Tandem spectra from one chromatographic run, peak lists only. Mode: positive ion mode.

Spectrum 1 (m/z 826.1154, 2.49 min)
622.030:100 188.072:46 623.028:27 204.088:20 205.101:19 138.052:9 366.144:8 265.089:8 229.087:7 189.071:7 299.134:6 146.028:5 580.267:5 168.066:5 208.059:5 151.078:5 188.030:5 209.132:5

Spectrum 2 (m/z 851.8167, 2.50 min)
274.094:100 204.086:86 366.140:62 292.105:40 229.156:22 275.097:13 138.055:13 657.242:12 168.068:11 256.082:11 163.062:10 167.028:10 205.086:10 230.147:8 116.066:8 293.109:7 528.196:7 658.241:6

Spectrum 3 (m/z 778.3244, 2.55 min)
204.086:100 704.343:39 163.059:38 173.093:18 274.136:18 705.342:17 366.134:16 205.084:13 186.075:13 532.258:13 501.264:10 325.117:8 528.201:8 127.038:7 168.064:6 528.173:6 126.052:6 206.097:5

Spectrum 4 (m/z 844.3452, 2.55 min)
204.087:100 704.349:56 163.061:50 366.142:42 173.091:29 532.263:18 295.104:17 168.068:14 705.345:14 367.135:12 501.268:11 325.114:11 528.188:9 205.093:8 274.138:8 706.347:7 145.046:6 186.077:6

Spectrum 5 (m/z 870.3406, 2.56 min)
204.089:100 163.059:95 366.141:40 704.347:30 173.091:29 145.051:27 325.110:23 690.259:20 726.333:17 454.716:14 528.198:13 205.085:13 347.091:11 186.081:11 705.354:10 164.063:10 726.291:9 501.250:9

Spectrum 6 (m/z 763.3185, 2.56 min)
204.086:100 704.344:49 366.140:38 173.092:32 163.059:31 205.087:14 705.352:13 501.266:11 532.270:10 133.047:9 274.139:7 138.051:7 168.062:7 735.328:6 295.097:6 533.269:6 145.050:6 115.039:5

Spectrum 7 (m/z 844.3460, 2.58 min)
204.086:100 163.060:58 704.346:42 366.139:28 173.092:22 705.354:17 145.051:16 168.062:16 205.087:12 325.112:12 186.077:11 274.141:10 127.038:9 295.101:9 706.353:8 532.261:8 138.057:7 535.234:6

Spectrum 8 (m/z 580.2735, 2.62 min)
213.124:100 240.097:35 214.117:17 116.069:17 257.113:14 101.069:12 223.067:10 175.126:9 280.123:8 252.078:8 84.046:8 129.069:8 254.118:8 368.158:7 334.113:7 404.160:7 181.093:7 241.094:6

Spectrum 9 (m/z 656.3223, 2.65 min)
187.144:100 215.139:56 188.145:13 216.142:12 145.053:11 204.082:10 116.074:9 313.175:9 126.089:8 476.207:8 163.057:7 310.177:7 215.102:6 400.140:6 147.065:6 181.063:6 213.125:6 285.052:6

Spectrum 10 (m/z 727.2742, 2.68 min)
385.162:100 223.108:25 403.173:23 547.210:18 195.111:18 134.099:18 386.168:17 242.123:16 367.147:16 197.133:14 565.231:13 259.146:12 287.156:11 404.177:11 349.143:11 86.101:10 204.089:8 151.126:8

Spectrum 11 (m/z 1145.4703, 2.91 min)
497.263:100 498.263:47 233.147:30 821.375:27 659.312:26 660.311:17 983.427:13 822.374:11 348.160:10 1145.477:10 461.240:9 366.146:9 237.126:8 479.252:8 204.093:7 539.284:6 281.103:6 265.119:6

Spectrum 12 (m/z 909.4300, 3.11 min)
553.262:100 554.264:37 204.083:18 531.249:11 177.053:9 511.080:9 377.179:8 455.237:8 213.115:8 215.136:7 116.072:7 506.289:7 187.069:7 352.103:7 229.151:6 371.133:6 190.046:6 156.075:6

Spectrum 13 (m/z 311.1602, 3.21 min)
136.039:100 117.034:12 145.020:11 177.069:10 158.093:10 110.072:10 149.062:9 89.035:8 94.032:8 147.047:7 84.083:7 96.041:7 203.089:7 136.077:6 249.110:6 264.174:6 165.007:6 180.086:6

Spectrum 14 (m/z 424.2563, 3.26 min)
123.055:100 134.094:14 136.077:12 130.087:8 105.068:7 213.120:7 177.051:7 124.057:7 251.120:6 125.068:6 199.176:6 198.089:5 175.117:5 252.144:5 155.119:5 236.137:4 247.147:4 262.140:4

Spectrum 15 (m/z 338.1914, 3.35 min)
207.065:100 175.041:26 177.055:22 208.069:13 147.045:7 145.029:7 176.041:7 178.052:6 119.049:5 132.081:4 207.028:4 131.133:4 173.129:4 175.118:4 116.069:3 278.135:3 338.192:3 179.074:3

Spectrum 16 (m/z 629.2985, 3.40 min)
213.122:100 116.069:11 310.175:10 627.178:9 214.126:7 244.138:7 235.099:7 347.148:6 203.102:6 399.148:6 556.253:6 303.161:5 297.093:5 374.140:5 286.135:5 132.101:5 323.164:5 294.116:5

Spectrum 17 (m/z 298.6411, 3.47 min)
110.071:100 145.027:75 177.053:58 178.133:21 239.110:17 136.050:16 166.057:13 111.066:11 223.157:10 117.035:9 93.047:9 116.070:9 166.100:9 251.150:8 119.047:8 149.060:7 202.059:7 224.166:6

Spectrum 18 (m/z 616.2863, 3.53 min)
177.054:100 220.093:14 180.103:13 145.026:10 178.058:10 147.041:9 204.100:9 198.114:9 289.151:8 234.133:8 162.055:6 532.249:6 163.041:6 441.188:5 275.170:5 386.210:5 292.201:5 265.151:5

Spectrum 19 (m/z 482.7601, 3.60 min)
177.054:100 187.144:98 308.197:79 220.097:48 322.213:46 215.139:38 209.082:20 188.150:15 291.171:13 305.195:11 221.098:11 163.040:10 425.208:10 290.187:10 234.114:10 178.059:9 175.119:9 226.121:9

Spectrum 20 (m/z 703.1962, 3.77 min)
190.051:100 208.063:81 162.055:55 174.054:34 316.081:27 352.106:23 146.060:22 334.094:21 177.056:19 209.065:19 207.069:15 211.144:14 213.120:12 191.057:12 215.140:12 280.074:11 204.108:10 244.132:10

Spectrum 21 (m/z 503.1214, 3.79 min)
255.065:100 256.067:19 177.055:10 162.057:8 262.199:7 120.080:6 156.079:6 229.156:5 146.059:4 290.187:4 248.140:3 193.053:3 116.073:3 199.096:3 226.029:3 145.028:3 231.111:3 211.145:3

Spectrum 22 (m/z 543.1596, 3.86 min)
146.060:100 162.056:20 174.055:18 192.064:15 147.061:12 208.058:6 239.170:4 213.097:4 120.084:3 145.027:3 177.053:3 147.115:3 175.117:3 225.121:3 246.079:2 269.139:2 172.033:2 163.053:2

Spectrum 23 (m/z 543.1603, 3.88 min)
146.060:100 162.054:19 147.064:14 174.056:13 192.066:8 190.050:8 239.175:5 177.056:4 246.077:3 120.082:3 207.063:3 213.125:3 187.144:3 541.289:3 148.067:2 223.133:2 315.159:2 227.118:2

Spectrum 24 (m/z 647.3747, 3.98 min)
273.159:100 245.163:64 229.155:46 177.055:30 247.127:27 207.064:27 274.162:25 130.054:23 147.076:22 263.140:21 246.176:17 213.126:17 245.137:16 146.065:15 263.099:14 386.240:13 387.252:13 238.086:12

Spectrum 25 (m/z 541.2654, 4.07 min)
251.138:100 166.049:38 144.103:28 541.265:25 252.171:16 273.124:14 116.072:13 252.141:9 120.080:8 319.176:7 233.161:7 138.051:7 444.216:6 177.055:6 279.140:6 416.216:6 188.146:6 146.066:6

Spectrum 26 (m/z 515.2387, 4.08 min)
177.056:100 145.028:30 271.057:20 162.055:18 178.058:12 205.082:11 304.155:9 190.051:6 146.034:5 110.074:5 353.232:5 173.097:5 222.161:4 248.133:4 339.196:4 137.058:4 321.187:4 149.061:4

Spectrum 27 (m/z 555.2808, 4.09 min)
136.039:100 265.155:17 221.129:14 137.042:13 555.285:11 511.253:10 116.069:5 266.157:5 144.097:4 213.121:4 267.159:3 273.124:3 293.155:3 177.056:3 250.110:3 120.080:3 249.126:3 221.104:3

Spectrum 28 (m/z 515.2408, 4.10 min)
177.055:100 271.062:38 145.029:23 162.057:23 147.045:14 205.085:13 321.181:12 221.126:10 126.023:9 178.057:8 119.048:8 146.056:7 239.148:7 110.069:7 190.061:7 120.083:7 369.208:7 351.236:6

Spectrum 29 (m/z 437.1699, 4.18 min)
378.099:100 349.074:36 379.105:32 420.147:21 204.100:15 147.045:14 348.079:12 366.102:11 316.059:10 205.107:9 293.188:8 335.061:8 306.049:8 91.054:7 131.045:7 367.096:7 321.072:6 318.047:6

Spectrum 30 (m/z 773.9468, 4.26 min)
480.277:100 481.285:26 498.287:21 462.273:18 482.284:10 463.273:9 499.294:6 500.287:5 337.252:5 464.263:4 207.070:4 516.304:4 209.057:3 771.371:3 450.257:3 126.023:2 208.057:2 356.272:2

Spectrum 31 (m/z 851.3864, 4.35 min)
177.054:100 265.153:74 411.191:48 441.200:46 235.144:25 442.201:13 412.197:10 266.157:9 178.057:9 291.136:9 261.124:6 147.043:6 236.149:4 413.193:3 119.050:2 443.203:2

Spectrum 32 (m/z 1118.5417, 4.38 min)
441.201:100 442.202:30 192.063:11 265.156:8 177.053:8 352.094:7 207.064:7 443.200:5 300.085:5 295.228:4 173.057:4 334.091:3 462.255:3 420.155:3 167.066:3 184.072:3 644.162:3 209.065:3

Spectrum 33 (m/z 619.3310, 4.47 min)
540.005:100 250.106:83 475.996:32 477.991:25 558.016:25 251.111:22 363.195:22 415.977:17 455.983:16 177.059:16 393.970:15 413.972:13 229.151:11 391.189:11 263.136:10 541.005:9 289.944:8 116.072:8

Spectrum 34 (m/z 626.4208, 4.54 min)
623.029:100 624.041:49 541.011:16 484.247:14 177.056:13 191.072:12 181.048:11 334.153:10 146.057:10 167.073:9 205.106:9 215.146:9 137.095:8 203.109:8 147.076:8 284.100:8 112.088:7 216.142:7

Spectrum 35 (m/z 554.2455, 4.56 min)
554.248:100 295.178:18 536.232:12 207.066:11 323.094:10 267.213:9 551.327:9 195.125:9 518.225:9 263.131:8 378.274:8 484.253:8 503.269:8 181.101:8 249.122:7 244.111:7 178.065:7 177.062:7

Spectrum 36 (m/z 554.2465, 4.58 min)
554.243:100 298.193:17 116.072:16 184.077:13 137.059:12 123.119:10 251.147:10 227.084:9 337.233:9 249.160:9 183.123:9 335.235:9 146.060:8 296.183:8 131.050:8 177.047:8 227.110:8 192.115:8

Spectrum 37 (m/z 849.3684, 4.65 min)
177.055:100 439.190:71 323.089:39 615.231:24 440.189:24 147.045:23 411.191:22 585.225:22 207.062:15 587.239:14 324.094:12 191.068:12 326.230:11 616.231:11 308.227:11 413.272:11 177.023:10 178.053:9

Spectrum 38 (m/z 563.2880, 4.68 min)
177.056:100 225.160:98 253.156:54 263.140:46 181.133:35 273.161:31 145.030:28 116.069:24 209.128:22 86.096:17 120.078:17 169.137:12 466.198:11 273.121:11 226.169:11 311.180:10 178.057:10 213.127:10

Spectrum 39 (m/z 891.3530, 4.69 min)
177.055:100 291.131:51 181.049:22 207.066:18 415.132:16 579.172:15 413.134:14 387.139:14 381.125:13 440.186:13 609.196:12 697.301:12 566.202:11 417.156:10 178.056:10 292.134:9 563.191:9 233.083:9

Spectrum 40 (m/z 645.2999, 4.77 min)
177.054:100 468.250:68 498.262:61 234.112:56 147.043:52 322.215:43 480.248:39 204.102:34 181.051:34 116.071:31 499.268:25 305.184:25 263.138:23 243.128:20 469.253:18 167.070:15 306.189:15 178.056:14

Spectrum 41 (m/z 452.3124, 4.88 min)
110.072:100 452.315:95 156.078:56 406.311:40 157.075:9 407.304:8 111.074:7 183.147:6 203.145:6 133.098:6 258.188:6 112.091:6 165.098:5 124.096:5 209.130:5 149.057:5 154.122:5 105.068:5

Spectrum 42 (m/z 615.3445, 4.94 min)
177.055:100 245.079:26 165.089:23 246.113:21 359.196:20 145.028:14 316.119:14 217.085:12 387.195:12 232.141:10 228.132:10 439.183:10 178.057:9 147.044:9 181.060:9 309.182:9 213.159:8 102.054:7

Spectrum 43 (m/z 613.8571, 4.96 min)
177.054:100 439.179:33 245.078:32 165.094:31 217.082:19 316.118:19 429.199:17 178.061:14 246.109:13 245.051:10 232.146:9 359.197:9 430.203:9 216.104:8 576.377:8 249.160:8 305.150:8 341.112:7

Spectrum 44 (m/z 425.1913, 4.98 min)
177.056:100 147.045:45 178.061:16 145.030:16 325.101:14 352.090:11 351.088:9 147.116:8 195.068:8 93.069:8 204.104:8 177.128:8 109.107:7 257.190:7 170.126:7 190.054:6 297.131:6 275.205:6

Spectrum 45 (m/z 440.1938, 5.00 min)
177.055:100 145.029:29 178.060:11 325.106:8 337.236:6 351.090:6 308.071:6 265.153:5 146.032:5 149.059:3 307.097:2 117.035:2 422.164:2

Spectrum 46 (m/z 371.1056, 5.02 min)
228.049:100 229.052:17 182.058:12 195.050:5 256.047:5 151.131:4 137.110:4 194.063:4 135.117:3 255.087:3 176.068:3 354.210:3 141.066:3 183.059:3 86.095:3 230.018:3 156.070:3 215.110:3

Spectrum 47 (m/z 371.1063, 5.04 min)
228.048:100 229.050:13 230.048:6 116.066:6 160.029:6 166.067:6 159.029:4 95.085:4 151.073:4 124.110:4 182.061:4 184.072:3 175.116:3 168.077:3 200.054:3 185.075:3 201.202:3 167.075:3

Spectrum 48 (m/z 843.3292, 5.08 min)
177.055:100 213.053:34 367.116:33 354.103:19 583.258:17 335.092:16 178.054:15 230.126:11 145.032:11 263.133:10 191.075:10 190.046:10 336.104:10 192.066:9 368.118:9 247.117:9 455.204:9 210.096:9

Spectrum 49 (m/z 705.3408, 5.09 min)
462.266:100 463.270:34 337.259:28 215.138:26 162.053:24 208.059:24 530.251:19 319.243:18 263.139:18 228.046:16 190.051:16 148.003:14 380.183:13 338.254:12 227.142:11 209.127:10 464.264:9 209.065:9

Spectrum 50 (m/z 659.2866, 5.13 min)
177.054:100 291.135:30 165.094:25 178.056:18 145.026:16 432.200:12 657.387:11 659.283:10 332.193:10 223.156:9 175.146:9 427.355:9 207.040:9 207.060:8 265.151:8 351.082:8 319.100:7 335.214:7

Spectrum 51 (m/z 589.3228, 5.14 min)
220.095:100 221.098:17 333.179:11 229.153:10 116.071:10 176.107:9 222.058:9 267.170:9 177.055:7 220.061:7 289.192:7 218.156:6 86.099:5 299.139:5 295.162:4 120.081:4 159.026:4 325.094:4

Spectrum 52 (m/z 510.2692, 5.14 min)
151.075:100 220.143:69 191.106:31 205.121:25 116.069:21 221.146:20 217.088:19 175.080:14 152.078:14 120.085:12 184.076:9 248.139:9 263.142:9 195.138:7 222.077:7 165.073:7 146.098:7 508.337:6

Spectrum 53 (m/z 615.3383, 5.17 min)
177.054:100 145.028:41 246.111:28 178.056:22 437.166:17 341.186:15 165.090:14 378.098:10 359.196:9 421.149:7 420.140:7 146.033:6 438.170:6 116.068:5 370.194:5 247.113:5 117.032:5 149.057:4

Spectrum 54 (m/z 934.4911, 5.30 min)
263.138:100 557.296:44 416.218:44 531.284:40 417.225:27 529.301:26 672.365:23 819.434:22 269.151:21 704.370:19 379.296:19 673.363:18 558.302:18 264.146:16 577.302:16 279.233:11 410.213:10 177.056:10

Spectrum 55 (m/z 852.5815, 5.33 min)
379.295:100 361.284:70 380.300:31 362.289:13 365.322:6 344.256:4 246.152:4 177.054:3 359.230:3 509.267:3 191.079:3 229.162:3 175.038:3 381.306:2 380.250:2 175.078:2

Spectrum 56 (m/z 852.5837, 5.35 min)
379.296:100 361.283:68 380.297:21 362.288:18 496.281:9 229.160:9 290.222:9 365.315:7 359.243:6 255.174:5 213.126:4 187.149:4 125.092:4 175.073:4 235.094:4 161.131:4 361.215:4 190.074:3

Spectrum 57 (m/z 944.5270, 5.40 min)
441.375:100 423.362:95 424.365:38 442.373:30 141.017:21 147.066:16 599.382:14 405.352:13 129.055:13 309.124:13 221.192:12 203.180:12 159.030:11 247.205:11 600.390:10 581.384:9 287.081:8 305.094:8

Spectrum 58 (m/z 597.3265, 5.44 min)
238.086:100 210.089:46 323.174:40 256.098:22 239.087:15 351.171:13 116.071:10 228.100:9 211.096:9 324.179:7 352.174:6 257.100:6 369.176:5 230.121:4 229.108:4 229.152:4 255.107:3 182.096:3

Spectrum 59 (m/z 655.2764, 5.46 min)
655.281:100 461.268:15 263.140:8 479.285:8 295.219:7 145.107:7 365.249:7 208.061:6 424.326:5 379.149:5 423.336:5 255.210:5 119.092:5 244.097:5 636.303:5 113.062:5 227.182:5 333.228:5

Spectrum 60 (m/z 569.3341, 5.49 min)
200.107:100 313.191:40 314.195:16 201.107:14 341.185:9 228.107:8 143.083:7 211.128:7 187.144:6 116.071:6 191.081:5 164.131:5 137.055:5 213.107:5 192.102:5 229.161:5 231.148:5 198.089:4

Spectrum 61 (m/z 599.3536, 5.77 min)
165.091:100 151.076:28 230.119:21 343.201:20 203.180:13 344.209:13 191.108:11 205.118:11 177.076:11 291.090:11 175.077:10 189.163:10 205.096:10 331.189:10 175.151:9 231.121:9 300.207:9 131.077:9

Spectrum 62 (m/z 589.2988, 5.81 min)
589.302:100 492.247:42 446.247:28 379.165:24 120.079:12 226.081:10 333.154:10 279.177:10 380.160:10 360.186:9 474.240:9 109.099:9 378.128:8 299.171:8 138.052:8 165.096:8 139.110:8 183.121:7

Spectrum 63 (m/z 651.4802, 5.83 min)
337.235:100 338.238:21 335.223:11 337.183:6 439.358:6 339.233:5 191.105:5 473.323:4 123.122:4 299.138:4 131.084:4 165.094:4 385.321:3 215.175:3 421.347:3 221.185:3 219.174:3 231.176:3

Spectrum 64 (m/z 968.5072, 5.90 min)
968.510:100 116.070:11 245.174:10 557.323:7 315.183:7 183.055:7 99.082:7 259.214:7 589.309:7 657.386:7 643.205:7 643.474:7 219.179:6 469.173:6 87.058:6 622.355:6 588.280:6 207.180:6

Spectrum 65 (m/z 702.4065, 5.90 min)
333.181:100 334.184:27 287.174:15 474.258:13 229.155:10 446.266:6 587.343:5 174.092:3 361.183:3 271.137:3 315.171:2 214.134:2 428.280:2 293.216:2 159.030:2 169.128:2 403.236:2

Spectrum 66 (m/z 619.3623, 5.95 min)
540.007:100 477.986:46 558.021:27 475.995:25 455.987:24 541.010:17 415.971:15 393.968:14 331.958:13 333.952:10 413.975:9 445.334:9 125.992:9 165.087:8 395.965:8 425.341:8 353.958:7 247.934:7

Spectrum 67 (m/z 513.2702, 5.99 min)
123.044:100 305.210:50 147.044:19 161.058:10 221.126:10 329.215:9 381.203:9 124.046:9 277.214:9 306.216:9 400.215:9 173.061:8 204.071:6 219.138:6 191.112:6 137.057:6 341.254:6 121.098:5

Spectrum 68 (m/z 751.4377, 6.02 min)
437.193:100 438.198:20 337.232:13 177.056:5 383.237:5 415.207:4 576.332:4 381.215:4 483.219:4 638.353:4 407.273:3 191.129:3 147.116:3 384.246:3 229.155:3 284.134:3 175.135:3 114.035:3

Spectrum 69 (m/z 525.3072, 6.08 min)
184.076:100 269.164:31 185.079:13 297.160:9 270.168:9 121.099:4 205.156:4 151.078:3 298.161:3 147.044:3 184.042:3 181.053:3 235.095:3 199.149:2 508.376:2

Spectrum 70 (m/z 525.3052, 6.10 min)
184.077:100 269.165:33 185.079:11 270.169:6 297.159:6 235.101:4 105.070:4 298.162:4 186.085:4 229.159:4 312.286:3 113.025:3 106.067:3 190.137:3 194.048:3 199.171:3 107.080:3 235.176:3

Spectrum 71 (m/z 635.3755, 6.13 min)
165.091:100 167.071:38 205.120:13 109.101:10 166.090:10 341.127:9 163.114:8 423.325:8 459.357:8 235.136:7 462.323:7 463.270:6 168.078:6 227.164:6 145.103:6 297.221:6 421.184:6 423.251:6

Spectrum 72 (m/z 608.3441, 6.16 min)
165.091:100 166.098:24 167.070:15 141.017:13 431.310:12 205.121:11 413.330:11 151.076:10 188.076:10 116.067:9 167.103:9 163.082:9 229.158:8 263.205:8 431.345:8 432.329:8 585.335:8 194.128:8

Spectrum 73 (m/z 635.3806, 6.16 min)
165.090:100 167.071:24 462.319:16 191.108:13 423.319:13 166.089:9 443.352:8 133.102:8 161.126:8 441.343:8 141.022:8 165.047:7 439.316:7 137.095:7 157.093:7 121.097:7 225.166:6 261.134:6

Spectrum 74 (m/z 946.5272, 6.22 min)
263.138:100 577.301:97 462.237:94 716.399:93 569.332:80 831.461:73 525.305:63 412.223:59 315.170:54 229.154:44 541.339:41 428.252:41 578.303:39 717.401:38 832.463:35 603.317:31 463.241:27 570.332:26

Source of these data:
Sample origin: Mus musculus
Acquired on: maXis
Preparation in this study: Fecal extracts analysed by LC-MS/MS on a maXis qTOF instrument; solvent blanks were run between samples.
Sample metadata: treatment: antibiotics (ampicillin, vancomycin, neomycin, metronidazole) and bile acid gavage; material: feces; method: maXis qTOF, LC-MS/MS
Project: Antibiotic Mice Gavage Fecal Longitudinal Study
